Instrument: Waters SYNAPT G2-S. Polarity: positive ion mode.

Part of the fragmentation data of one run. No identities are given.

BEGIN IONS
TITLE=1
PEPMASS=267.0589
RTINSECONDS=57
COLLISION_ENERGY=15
99.995 221
110.072 726
111.971 258
112.923 246
122.073 219
123.080 254
126.025 519
127.024 311
129.065 376
130.953 311
133.989 285
135.051 260
136.906 221
136.931 999
140.916 337
142.915 195
145.070 272
148.981 324
150.081 285
150.090 298
156.080 402
160.100 311
164.872 297
165.066 285
167.948 232
179.038 285
180.997 311
187.999 246
191.078 218
205.124 208
206.986 480
209.025 234
214.828 260
221.042 208
230.952 506
267.061 623
END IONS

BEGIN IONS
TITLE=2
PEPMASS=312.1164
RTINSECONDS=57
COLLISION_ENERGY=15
112.981 224
113.942 314
122.096 282
132.906 207
133.052 217
134.038 193
140.967 193
141.055 234
146.028 282
152.003 153
154.115 177
168.050 177
168.994 258
171.928 169
181.060 684
181.068 403
190.085 242
192.030 266
192.890 362
194.963 346
196.031 306
196.144 234
196.962 282
197.023 209
207.983 242
211.003 242
213.048 830
213.105 225
214.049 172
214.055 304
214.873 362
225.876 161
267.219 209
269.029 459
280.044 443
312.119 999
END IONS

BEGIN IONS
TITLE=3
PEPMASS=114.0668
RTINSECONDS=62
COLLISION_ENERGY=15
113.875 999
END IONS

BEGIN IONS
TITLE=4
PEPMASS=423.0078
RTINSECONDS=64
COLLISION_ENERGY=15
106.982 53
122.976 115
124.992 999
125.996 33
126.970 58
140.988 135
150.971 159
160.974 33
163.978 42
164.981 54
168.982 250
173.983 34
186.991 60
193.017 65
195.963 30
200.984 38
213.967 45
220.961 31
230.898 41
230.980 42
230.987 66
231.029 49
237.007 35
251.052 42
352.338 35
423.007 51
END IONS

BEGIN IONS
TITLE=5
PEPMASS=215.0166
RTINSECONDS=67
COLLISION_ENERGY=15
104.948 423
105.019 522
105.070 636
107.061 473
108.046 368
116.961 391
118.155 539
118.922 571
122.075 750
126.866 343
126.993 750
134.899 375
138.040 635
138.893 343
140.115 490
140.934 473
140.956 408
141.011 359
145.993 555
148.033 343
151.968 391
153.927 391
162.914 391
164.031 326
165.099 930
166.092 326
169.094 326
174.018 489
174.081 391
193.776 636
198.115 343
198.157 539
203.023 999
203.032 463
204.261 440
206.048 408
END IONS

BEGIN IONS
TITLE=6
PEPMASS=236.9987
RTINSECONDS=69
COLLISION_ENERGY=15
109.052 273
110.035 999
110.978 224
114.972 164
116.052 172
118.066 187
118.920 460
120.012 217
121.047 156
122.061 148
128.053 130
128.106 167
128.110 192
130.059 187
135.098 140
138.078 139
146.065 328
147.066 187
147.078 382
151.067 553
160.076 406
162.058 328
164.059 148
165.063 351
165.069 382
168.107 359
176.107 133
180.972 133
183.827 250
193.100 421
196.018 219
196.085 133
196.098 367
220.067 140
230.159 195
236.996 164
END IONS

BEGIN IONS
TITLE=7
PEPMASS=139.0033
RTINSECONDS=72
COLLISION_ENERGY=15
117.062 999
130.088 709
END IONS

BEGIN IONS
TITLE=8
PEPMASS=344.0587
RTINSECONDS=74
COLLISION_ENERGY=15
113.007 436
113.036 708
120.052 690
124.039 400
136.989 454
140.948 472
142.979 781
151.086 799
152.052 581
153.012 418
154.017 654
157.986 418
165.001 418
168.058 454
169.080 381
170.045 454
170.915 543
178.999 418
182.968 963
187.883 563
194.047 472
194.928 509
202.093 527
206.982 581
215.016 726
219.017 454
220.041 654
240.048 563
245.986 472
247.012 400
259.981 745
269.056 545
287.018 999
326.055 618
344.055 978
344.063 575
END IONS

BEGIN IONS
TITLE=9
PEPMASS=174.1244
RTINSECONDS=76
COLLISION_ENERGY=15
100.110 839
110.976 454
112.040 575
125.127 623
132.044 636
134.978 454
139.005 726
140.005 818
147.078 692
156.005 454
168.062 575
174.122 999
END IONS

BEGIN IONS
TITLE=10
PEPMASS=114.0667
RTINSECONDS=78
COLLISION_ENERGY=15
114.066 999
114.199 951
END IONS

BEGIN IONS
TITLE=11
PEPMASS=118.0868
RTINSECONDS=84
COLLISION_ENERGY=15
103.053 999
107.071 451
118.089 644
END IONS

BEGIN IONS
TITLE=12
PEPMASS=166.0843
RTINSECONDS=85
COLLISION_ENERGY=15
100.076 814
107.072 168
108.045 228
109.076 164
115.057 107
121.088 136
123.069 300
123.092 321
125.049 127
125.964 107
126.033 170
126.059 510
133.075 136
135.057 314
139.002 114
141.042 999
148.039 84
148.046 109
149.047 207
149.073 150
150.048 119
151.025 114
152.006 136
166.084 670
END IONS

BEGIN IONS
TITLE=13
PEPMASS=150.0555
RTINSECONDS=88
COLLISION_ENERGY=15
105.073 162
107.073 63
108.045 423
109.930 158
110.060 865
116.024 351
116.969 86
117.057 99
119.862 90
120.129 131
122.023 64
122.026 110
122.058 76
123.023 72
123.067 148
124.088 86
125.025 140
127.056 81
128.090 116
128.912 216
130.905 68
132.079 117
132.826 86
133.002 117
133.051 77
133.984 108
136.036 321
136.041 999
137.025 86
137.041 68
142.149 162
142.813 68
150.053 221
END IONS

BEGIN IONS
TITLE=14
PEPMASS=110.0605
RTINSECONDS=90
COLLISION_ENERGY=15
110.057 999
END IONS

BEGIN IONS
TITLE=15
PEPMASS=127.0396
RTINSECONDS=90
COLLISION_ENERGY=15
103.055 357
114.032 761
115.033 999
127.039 616
127.044 193
END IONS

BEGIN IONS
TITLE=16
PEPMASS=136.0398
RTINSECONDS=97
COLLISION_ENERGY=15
106.067 763
110.002 272
110.035 836
110.061 999
118.067 472
119.034 345
121.027 527
136.041 272
END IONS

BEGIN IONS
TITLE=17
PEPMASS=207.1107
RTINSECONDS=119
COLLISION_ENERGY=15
105.034 43
108.069 55
109.076 33
115.054 48
121.077 158
132.045 999
132.066 42
133.048 100
134.059 37
145.074 31
147.092 110
152.080 34
160.039 303
161.042 84
163.087 51
178.050 68
190.102 31
195.104 42
207.110 288
END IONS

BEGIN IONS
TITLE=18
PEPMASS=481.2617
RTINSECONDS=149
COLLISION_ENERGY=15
481.261 999
END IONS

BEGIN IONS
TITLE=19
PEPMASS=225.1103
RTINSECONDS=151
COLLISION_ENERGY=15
115.053 129
117.057 47
118.042 30
119.052 33
119.086 41
122.098 39
126.046 32
127.055 154
128.053 52
137.027 42
143.087 31
146.969 43
153.058 107
154.065 664
155.069 65
179.062 33
180.064 41
180.110 42
181.076 999
182.017 60
182.080 72
183.025 34
185.109 32
188.076 37
199.086 62
199.093 45
END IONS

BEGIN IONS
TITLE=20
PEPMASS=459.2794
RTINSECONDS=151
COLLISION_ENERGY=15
103.041 706
118.066 510
121.101 413
127.059 424
128.071 391
129.104 576
130.064 805
132.084 445
133.088 521
186.907 445
188.040 445
189.090 510
207.084 467
210.020 489
216.034 793
232.070 456
233.134 565
235.136 489
239.057 608
246.042 402
256.121 435
257.063 435
261.728 706
269.125 478
281.142 467
284.166 601
285.068 565
286.107 608
287.089 586
287.140 999
298.112 478
362.739 467
371.241 435
395.203 532
415.196 528
420.185 424
END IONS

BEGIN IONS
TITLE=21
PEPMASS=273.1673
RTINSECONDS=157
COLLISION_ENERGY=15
103.055 30
109.068 24
119.087 31
121.082 25
128.049 30
128.073 42
131.048 46
132.997 31
133.106 30
139.007 36
141.029 56
143.857 43
145.029 26
146.119 20
152.063 39
157.065 32
161.057 34
161.063 27
165.009 24
166.061 23
167.038 20
176.071 22
177.052 21
177.090 28
179.999 25
184.118 25
194.057 27
198.933 37
200.072 46
212.090 22
229.013 39
239.094 31
245.099 51
255.084 23
257.158 40
273.168 999
END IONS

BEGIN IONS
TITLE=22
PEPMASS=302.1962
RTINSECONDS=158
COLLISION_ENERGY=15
100.086 61
106.066 64
115.054 68
119.086 54
123.081 82
124.074 61
128.081 62
129.922 72
130.068 96
132.904 61
139.054 75
142.124 90
143.075 57
144.044 53
144.101 125
145.101 76
151.195 64
159.093 72
168.081 57
170.026 53
174.090 54
175.983 157
182.086 67
195.054 62
196.168 53
203.072 153
233.808 53
237.170 57
241.225 62
243.123 162
251.777 54
259.110 104
266.065 56
271.891 54
279.928 85
302.197 999
END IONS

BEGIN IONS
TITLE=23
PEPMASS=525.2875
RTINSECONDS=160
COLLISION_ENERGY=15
525.288 999
END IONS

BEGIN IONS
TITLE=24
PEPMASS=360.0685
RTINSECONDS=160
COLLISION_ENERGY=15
113.021 472
120.080 611
121.991 458
127.056 569
145.063 430
145.101 430
156.066 430
158.082 611
166.061 527
173.111 569
174.093 541
184.037 500
184.098 903
185.110 472
191.105 513
191.915 708
195.054 694
195.117 541
200.100 527
201.993 526
204.064 444
213.103 736
214.020 888
230.011 999
232.029 721
256.117 444
257.096 850
263.140 458
271.148 486
273.125 893
297.148 541
310.040 458
311.169 638
315.095 624
343.115 440
343.125 585
END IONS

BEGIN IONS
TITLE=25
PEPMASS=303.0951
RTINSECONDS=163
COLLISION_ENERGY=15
117.068 64
119.088 64
122.030 79
123.053 84
123.063 81
123.070 142
129.104 66
138.092 999
139.095 699
140.097 109
141.071 76
143.118 58
144.084 265
148.077 82
149.072 83
161.072 59
165.054 78
167.082 74
168.069 83
169.065 78
173.109 86
174.091 76
180.102 262
181.106 112
183.082 68
184.071 78
199.124 68
217.128 73
219.083 63
220.005 101
233.135 76
236.079 74
242.104 92
260.110 63
289.156 63
303.095 438
END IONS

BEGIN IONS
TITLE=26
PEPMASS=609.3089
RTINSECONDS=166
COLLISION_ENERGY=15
609.234 6
609.263 6
609.274 10
609.308 999
END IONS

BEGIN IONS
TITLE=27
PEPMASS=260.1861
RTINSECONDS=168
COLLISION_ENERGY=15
104.052 563
105.073 581
106.076 981
107.049 490
107.085 509
110.064 708
110.965 547
118.074 472
126.053 418
135.084 418
139.040 509
141.070 490
147.988 524
150.988 999
154.080 563
158.105 509
163.958 509
171.079 723
171.092 672
174.074 490
177.973 509
178.978 818
179.978 436
181.088 908
182.104 490
185.101 472
188.035 417
196.993 472
198.123 545
203.161 726
205.102 436
216.097 545
217.014 781
219.115 509
257.112 618
260.188 527
END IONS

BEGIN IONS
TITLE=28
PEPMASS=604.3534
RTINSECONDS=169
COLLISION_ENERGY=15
161.080 31
177.019 53
177.056 59
211.022 30
218.084 82
234.078 83
249.037 32
280.074 30
280.082 94
339.090 36
379.101 45
430.150 999
431.146 45
431.158 47
END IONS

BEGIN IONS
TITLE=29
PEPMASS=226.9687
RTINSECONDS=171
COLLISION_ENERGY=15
105.071 145
112.112 38
117.069 105
119.085 35
123.029 35
127.044 33
129.070 70
131.089 54
132.084 54
136.087 45
138.000 76
139.073 54
142.030 33
142.078 77
147.030 95
147.066 38
147.984 999
148.031 33
150.018 34
156.096 69
159.084 41
162.009 66
165.038 75
165.993 48
168.084 48
169.049 82
170.062 54
174.095 44
175.087 41
182.153 75
184.079 61
185.100 39
187.147 45
191.111 34
210.265 80
220.959 45
END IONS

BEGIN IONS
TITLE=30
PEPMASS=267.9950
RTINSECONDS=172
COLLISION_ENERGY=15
107.052 520
108.055 380
123.061 830
123.082 957
126.974 380
127.058 450
128.060 695
128.065 692
130.063 647
132.008 492
143.086 338
144.978 376
144.983 450
147.016 459
147.983 903
147.988 410
149.173 436
150.971 506
155.025 464
163.006 573
163.010 999
165.039 324
167.026 436
169.088 422
170.093 380
171.001 366
175.077 520
183.968 352
189.102 408
190.089 422
196.110 535
211.087 338
224.076 520
239.070 380
241.807 605
248.024 676
END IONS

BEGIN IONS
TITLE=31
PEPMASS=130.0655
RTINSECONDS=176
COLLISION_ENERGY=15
102.035 165
117.059 165
128.062 193
130.067 999
END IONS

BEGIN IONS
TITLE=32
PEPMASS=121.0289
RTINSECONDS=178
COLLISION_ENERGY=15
100.098 890
103.057 717
104.896 391
104.909 404
104.997 999
106.866 695
107.030 413
107.894 956
108.062 413
108.869 521
109.046 847
113.905 565
114.130 369
115.023 413
117.118 326
118.085 759
121.031 348
END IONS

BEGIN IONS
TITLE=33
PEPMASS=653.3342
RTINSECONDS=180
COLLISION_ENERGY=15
232.987 12
653.334 999
END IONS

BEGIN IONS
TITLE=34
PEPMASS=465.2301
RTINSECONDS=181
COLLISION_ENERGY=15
147.048 6
171.056 9
180.107 6
193.019 5
195.141 5
215.036 6
217.089 10
226.967 7
233.068 5
233.084 7
235.027 32
236.027 12
261.103 6
275.124 10
283.967 5
287.098 7
291.155 8
293.152 5
293.165 6
303.019 6
344.078 6
345.185 9
356.174 5
390.759 6
408.308 5
419.222 7
419.235 7
420.228 12
423.035 6
423.043 6
448.140 5
448.885 6
465.230 999
END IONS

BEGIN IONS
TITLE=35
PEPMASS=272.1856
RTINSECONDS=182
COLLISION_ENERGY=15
105.020 359
116.030 368
126.927 315
128.061 508
129.908 312
130.094 307
132.006 350
144.105 367
145.091 745
147.951 289
148.030 579
148.085 412
161.093 342
163.200 289
165.071 280
173.059 350
173.072 307
174.003 280
175.981 324
180.038 307
189.925 350
190.981 289
195.108 359
195.249 394
197.926 552
213.113 412
215.055 298
215.125 614
233.003 377
233.760 350
234.952 377
238.088 289
242.031 570
250.270 358
252.898 307
272.184 999
END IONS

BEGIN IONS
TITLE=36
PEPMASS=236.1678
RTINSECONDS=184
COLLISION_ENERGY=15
105.071 666
109.064 430
110.061 541
111.083 748
115.094 736
117.071 791
121.076 375
126.052 444
128.108 651
130.052 527
132.081 597
133.912 319
134.061 738
136.989 374
137.110 458
138.967 444
145.102 472
151.075 333
153.004 319
159.077 597
159.095 444
162.004 569
165.071 985
166.075 333
169.987 458
174.098 347
176.105 470
179.070 319
179.125 319
180.048 999
180.072 736
190.088 624
194.024 319
195.012 319
195.956 416
196.043 736
END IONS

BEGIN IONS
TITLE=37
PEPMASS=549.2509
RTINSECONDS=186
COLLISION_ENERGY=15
374.230 7
374.238 6
503.246 28
504.252 6
549.252 999
END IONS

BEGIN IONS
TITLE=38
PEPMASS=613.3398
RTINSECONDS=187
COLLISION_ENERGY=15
613.340 999
END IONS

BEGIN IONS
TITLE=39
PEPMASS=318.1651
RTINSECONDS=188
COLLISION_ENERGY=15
105.068 475
112.006 548
117.036 439
130.065 999
132.081 451
141.059 402
142.067 475
145.103 390
146.060 682
159.095 426
166.065 439
170.094 426
174.878 597
181.052 487
182.098 390
187.035 512
192.064 384
192.069 385
195.089 426
195.850 402
200.059 439
203.037 779
212.092 414
221.045 682
235.752 500
236.013 585
239.073 394
239.084 615
243.134 840
250.215 512
251.004 548
258.098 536
258.164 938
263.159 390
304.191 585
318.167 779
END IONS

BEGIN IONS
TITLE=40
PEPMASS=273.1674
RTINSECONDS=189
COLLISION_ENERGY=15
105.001 20
108.999 13
111.889 16
115.057 22
121.030 15
121.087 15
129.069 20
130.896 17
132.069 24
132.083 16
135.082 14
154.979 15
159.050 16
164.049 18
168.867 13
174.969 29
176.001 14
179.070 14
185.011 15
185.119 18
186.116 14
187.078 29
189.113 16
191.041 26
193.125 14
194.072 16
198.930 16
202.063 21
202.077 14
206.175 20
215.128 26
226.165 27
233.851 14
244.067 22
255.091 22
273.168 999
END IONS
